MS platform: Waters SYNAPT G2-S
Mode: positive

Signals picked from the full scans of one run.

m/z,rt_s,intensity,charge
394.8086,23,5.5e3,-
693.4777,23,5.5e3,-
115.0551,23,5.4e3,-
71.0862,23,5.4e3,-
639.4297,23,5.2e3,-
410.7887,23,5.1e3,-
85.1019,23,5.1e3,-
343.1451,23,5.0e3,-
350.1989,23,4.9e3,-
74.9534,23,4.8e3,-
223.1125,24,2.9e5,1
431.2095,24,2.9e5,1
341.3054,24,2.5e5,1
145.9907,24,1.2e5,1
315.1936,24,9.3e4,1
159.9699,24,4.5e4,-
72.9378,24,4.0e4,-
415.2122,24,3.8e4,1
299.2949,24,3.3e4,1
458.2344,24,3.1e4,-
463.2376,24,2.9e4,1
393.2197,24,2.6e4,1
271.2637,24,2.6e4,1
743.5110,24,2.5e4,1
421.2518,24,2.4e4,1
263.9022,24,2.3e4,-
310.2383,24,2.3e4,1
118.9682,24,2.1e4,-
413.1997,24,2.0e4,-
429.2148,24,2.0e4,-
267.2688,24,1.9e4,-
435.2061,24,1.9e4,1
447.2072,24,1.8e4,1
325.1602,24,1.7e4,1
244.2643,24,1.6e4,-
372.2602,24,1.6e4,2
290.8894,24,1.6e4,-
331.1679,24,1.5e4,-
139.9888,24,1.5e4,-
454.2614,24,1.3e4,1
503.2670,24,1.3e4,1
181.0868,24,1.2e4,-
667.4590,24,1.1e4,1
449.2124,24,1.1e4,-
292.2029,24,1.0e4,-
291.1961,24,1.0e4,-
426.2306,24,1.0e4,-
737.2304,24,9.7e3,-
387.2766,24,9.3e3,-
281.9126,24,9.2e3,-
125.9851,24,8.9e3,-
130.9668,24,8.7e3,-
515.1628,24,8.7e3,-
336.1702,24,8.5e3,-
515.1367,24,8.3e3,-
463.1723,24,8.1e3,-
391.1410,24,8.0e3,-
373.2607,24,7.8e3,-
473.3210,24,7.6e3,-
148.9772,24,7.5e3,-
132.9836,24,7.5e3,-
403.2143,24,6.7e3,-
109.1020,24,6.7e3,-
288.2900,24,6.6e3,-
164.9851,24,6.5e3,-
265.9028,24,6.3e3,-
351.1802,24,6.2e3,-
121.0655,24,6.2e3,-
391.2289,24,6.0e3,-
139.9640,24,5.9e3,-
272.2957,24,5.8e3,-
253.0886,24,5.6e3,-
654.6021,24,5.1e3,-
293.2098,24,4.5e3,-
123.1176,24,4.2e3,-
313.2743,25,1.8e5,1
107.0499,25,3.0e4,-
345.1603,25,2.4e4,1
437.1946,25,2.4e4,1
430.2024,25,2.1e4,-
149.0606,25,1.9e4,-
237.1492,25,1.6e4,-
453.1669,25,1.5e4,1
715.4791,25,1.2e4,-
377.1642,25,8.7e3,-
119.0866,25,8.4e3,-
277.1803,25,8.1e3,-
285.2430,25,7.8e3,-
192.9802,25,7.8e3,-
421.1813,25,6.8e3,-
477.2498,25,6.3e3,-
208.0890,25,6.2e3,-
163.1127,25,6.0e3,-
327.2899,25,5.6e3,-
772.5791,25,5.6e3,-
449.1565,25,4.3e3,-
331.2847,26,1.9e4,-
239.2375,26,1.4e4,-
383.1152,26,1.1e4,-
475.2356,26,9.5e3,1
659.2870,26,8.1e3,-
383.2106,26,7.6e3,-
367.1421,27,4.1e4,1
325.2360,27,5.5e3,-
331.1887,27,5.2e3,-
364.2736,28,6.2e3,-
257.2482,28,4.7e3,-
353.2667,29,1.8e5,1
711.5738,29,8.1e3,1
451.2111,29,6.0e3,-
369.2392,31,1.8e4,-
469.1887,31,5.7e3,-
378.2896,31,5.6e3,-
367.2820,31,5.4e3,-
324.2292,31,3.5e3,-
361.3242,32,3.7e3,-
381.2978,33,3.0e5,1
359.3160,33,5.4e4,-
285.2800,33,1.0e4,-
739.6047,33,8.8e3,-
379.2826,33,3.5e3,-
443.2681,34,3.7e4,1
428.2863,34,2.8e3,-
554.3180,34,2.5e3,-
660.2901,35,3.3e3,-
397.2711,36,3.7e4,-
360.3205,36,1.8e4,-
740.6085,36,5.0e3,-
365.2048,36,4.6e3,-
535.3360,36,3.8e3,-
719.4204,36,3.2e3,-
269.1366,36,2.6e3,-
464.3741,36,2.5e3,-
342.1737,37,3.5e3,-
400.3433,37,2.6e3,-
612.5056,37,2.6e3,-
553.3856,38,5.0e3,-
519.4052,38,2.4e3,-
398.2745,40,9.3e3,-
539.3974,40,2.7e3,-
133.9284,40,2.5e3,-
539.3486,41,4.0e3,-
667.4229,41,3.1e3,-
369.3353,42,3.2e3,-
648.1906,42,2.7e3,-
327.2236,43,6.6e3,-
453.3684,43,3.1e3,-
429.2416,44,5.2e3,-
411.2853,44,3.3e3,-
554.3739,44,3.2e3,-
714.5369,44,2.7e3,-
639.5759,44,2.5e3,-
453.8954,44,2.3e3,-
667.9890,46,2.9e3,-
767.3464,46,2.8e3,-
173.0798,46,2.4e3,-
480.4265,46,2.4e3,-
384.2206,47,3.3e3,-
754.0489,47,2.9e3,-
396.1714,47,2.6e3,-
523.6003,47,2.5e3,-
400.2544,48,3.4e3,-
517.3691,48,2.7e3,-
128.9858,50,4.2e3,-
1020.7756,50,2.9e3,-
599.3226,50,2.9e3,-
548.9277,50,2.7e3,-
368.2029,50,2.7e3,-
340.1732,51,2.8e3,-
449.1574,51,2.3e3,-
403.2177,52,3.4e3,-
422.1444,52,2.9e3,-
423.1998,52,2.6e3,-
353.1747,53,3.2e3,-
344.2994,53,3.0e3,-
539.9134,53,2.9e3,2
331.1569,53,2.9e3,-
663.4528,54,2.9e3,-
551.3311,55,4.6e3,-
429.1871,55,2.5e3,-
752.0732,56,3.0e3,-
440.1556,56,2.8e3,-
453.1612,56,2.6e3,-
401.2192,56,2.3e3,-
495.4412,56,2.3e3,-
237.2220,56,2.1e3,-
524.3594,57,3.0e3,-
452.2830,57,2.8e3,-
620.1598,57,2.4e3,-
409.1343,57,2.2e3,-
615.3375,59,2.6e3,-
424.3634,59,2.3e3,-
439.3537,60,2.9e3,-
127.0355,60,2.7e3,-
307.1939,60,2.5e3,-
554.3175,61,3.0e3,-
721.4743,61,2.8e3,-
1078.8173,62,2.6e3,-
342.1863,62,2.6e3,-
99.9697,62,2.0e3,-
419.3733,63,2.9e3,-
491.2065,63,2.4e3,-
139.9638,63,2.3e3,-
132.9829,64,3.7e3,-
513.3534,64,3.2e3,-
285.2430,64,2.2e3,-
730.5673,64,2.0e3,-
327.2003,65,3.9e3,-
327.2177,65,3.5e3,-
423.1995,65,2.9e3,-
685.4632,65,2.9e3,-
655.9961,65,2.8e3,-
214.9171,65,2.8e3,-
367.2462,65,2.5e3,-
532.4388,65,2.4e3,-
353.3030,65,2.3e3,-
255.2321,65,2.2e3,-
367.2596,66,3.2e3,-
397.2045,66,2.7e3,-
663.4546,66,2.7e3,-
231.2112,66,2.1e3,-
133.9285,68,2.4e3,-
250.8947,68,2.2e3,-
385.2245,69,3.5e3,-
309.1743,69,2.7e3,-
714.5384,70,2.7e3,-
468.3876,70,2.7e3,-
219.1366,70,2.2e3,-
685.0175,70,2.1e3,-
449.1564,71,2.8e3,-
365.1921,72,3.2e3,-
453.3698,72,2.7e3,-
511.3227,72,2.6e3,-
489.3972,72,2.1e3,-
325.1615,73,4.0e3,-
431.2295,73,3.0e3,-
279.1614,73,2.4e3,-
693.4793,74,2.6e3,-
344.2993,74,2.6e3,-
367.2148,74,2.3e3,-
339.1811,75,5.5e3,-
323.1678,75,4.6e3,-
383.2419,75,3.3e3,-
401.2197,75,2.8e3,-
359.2438,75,2.4e3,-
444.4044,75,2.2e3,-
440.1556,75,2.1e3,-
399.1822,78,2.4e3,-
409.1339,78,2.2e3,-
452.2821,79,2.6e3,-
353.3036,79,2.1e3,-
565.3557,80,5.6e3,-
369.2317,80,4.6e3,-
342.1852,80,3.1e3,-
353.1751,80,3.0e3,-
339.2211,80,2.8e3,-
395.1953,81,2.6e3,-
569.4346,81,2.4e3,-
459.3060,81,2.1e3,-
337.2356,82,2.8e3,-
414.2152,82,2.8e3,-
428.2851,82,2.6e3,-
404.1191,83,2.7e3,-
639.5747,83,2.6e3,-
492.8621,83,2.5e3,-
327.2287,84,4.5e3,-
554.3183,84,3.5e3,-
199.1812,84,2.8e3,-
384.2192,84,2.8e3,-
325.1666,85,3.7e3,-
400.2544,87,3.0e3,-
531.4043,87,2.3e3,-
313.1460,87,2.3e3,-
437.2360,88,3.0e3,-
754.5510,88,2.9e3,-
666.4030,88,2.3e3,-
539.9127,89,3.3e3,-
390.2130,89,2.9e3,-
115.9648,89,2.4e3,-
577.5182,89,2.1e3,-
627.4767,90,3.3e3,-
429.2298,91,3.5e3,-
245.1389,91,2.6e3,-
307.1943,91,2.5e3,-
340.1697,92,2.8e3,-
456.3174,92,2.7e3,-
114.0920,92,2.1e3,-
324.2301,93,2.5e3,-
367.2464,93,2.2e3,-
74.9535,93,2.2e3,-
327.2243,94,6.3e3,-
132.9831,94,3.5e3,-
457.3498,94,2.8e3,-
337.1057,94,2.3e3,-
489.3976,94,2.1e3,-
365.2794,96,3.5e3,-
353.3031,96,2.7e3,-
383.2434,96,2.3e3,-
431.2296,97,3.0e3,-
517.3695,97,2.8e3,-
237.2221,97,2.4e3,-
408.1304,97,2.2e3,-
553.3854,98,5.5e3,-
368.2019,98,3.0e3,-
549.4881,98,2.8e3,-
250.8951,98,2.3e3,-
847.5418,98,2.2e3,-
637.4018,99,3.3e3,-
395.1947,99,2.9e3,-
258.2435,99,2.7e3,-
339.1611,99,2.7e3,-
621.4233,99,2.5e3,-
255.1046,99,2.3e3,-
353.1760,100,3.2e3,-
367.2150,100,3.1e3,-
719.4197,100,3.0e3,-
399.1825,100,2.6e3,-
194.1181,100,2.4e3,-
663.4532,101,3.0e3,-
468.3892,101,2.6e3,-
395.2525,101,2.6e3,-
667.4298,102,2.7e3,-
512.4152,102,2.2e3,-
331.1006,102,2.2e3,-
396.1724,103,2.2e3,-
511.3168,106,4.2e3,-
513.3521,106,2.7e3,-
381.2751,106,2.4e3,-
365.1975,107,4.9e3,-
714.5384,107,3.1e3,-
629.3486,107,2.5e3,-
449.3743,107,2.5e3,-
510.3281,107,2.3e3,-
721.4776,110,2.6e3,-
577.5188,110,2.6e3,-
199.1813,110,2.5e3,-
237.2217,110,2.5e3,-
340.1699,110,2.4e3,-
324.2292,111,2.6e3,-
369.2317,112,4.3e3,-
365.1908,112,3.2e3,-
385.2042,113,2.3e3,-
315.1613,115,3.3e3,-
